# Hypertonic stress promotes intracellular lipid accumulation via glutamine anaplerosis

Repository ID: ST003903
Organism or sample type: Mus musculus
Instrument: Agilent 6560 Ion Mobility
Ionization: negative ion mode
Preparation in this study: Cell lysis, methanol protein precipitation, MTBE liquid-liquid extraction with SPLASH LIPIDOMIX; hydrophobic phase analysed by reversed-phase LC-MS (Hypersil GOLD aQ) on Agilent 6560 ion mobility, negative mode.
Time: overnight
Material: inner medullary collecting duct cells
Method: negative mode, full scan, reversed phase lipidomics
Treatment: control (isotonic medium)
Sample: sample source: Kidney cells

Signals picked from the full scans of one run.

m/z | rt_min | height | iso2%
319.037 | 21.98 | 8.1e3 | -
218.988 | 21.99 | 1.1e4 | -
207.005 | 21.99 | 9.0e3 | -
286.999 | 22.01 | 1.8e4 | -
315.007 | 22.01 | 1.4e4 | -
367.009 | 22.01 | 1.4e4 | -
187.097 | 22.01 | 8.1e3 | -
311.004 | 22.03 | 1.0e4 | -
295.002 | 22.04 | 1.2e4 | -
305.020 | 22.04 | 1.1e4 | -
214.995 | 22.04 | 1.0e4 | -
206.988 | 22.04 | 8.6e3 | -
257.175 | 22.04 | 8.4e3 | -
250.994 | 22.06 | 1.2e4 | -
211.000 | 22.06 | 9.9e3 | -
991.063 | 22.09 | 9.7e3 | -
238.995 | 22.09 | 8.2e3 | -
336.999 | 22.11 | 1.6e4 | -
1189.080 | 22.11 | 8.4e3 | -
199.001 | 22.11 | 8.1e3 | -
243.123 | 22.14 | 8.0e3 | -
303.004 | 22.16 | 1.4e4 | -
245.001 | 22.16 | 1.3e4 | -
429.018 | 22.16 | 1.3e4 | -
267.006 | 22.16 | 1.1e4 | -
369.005 | 22.18 | 1.9e4 | -
170.988 | 22.18 | 9.4e3 | -
244.986 | 22.19 | 1.4e4 | -
266.988 | 22.19 | 1.2e4 | -
251.002 | 22.21 | 1.1e4 | -
489.271 | 22.24 | 8.3e3 | -
451.015 | 22.26 | 1.6e4 | -
242.991 | 22.26 | 1.6e4 | -
583.029 | 22.26 | 1.6e4 | -
304.997 | 22.26 | 1.4e4 | -
443.019 | 22.26 | 1.3e4 | -
266.999 | 22.26 | 1.2e4 | -
305.006 | 22.28 | 1.3e4 | -
207.002 | 22.31 | 1.0e4 | -
222.999 | 22.31 | 9.6e3 | -
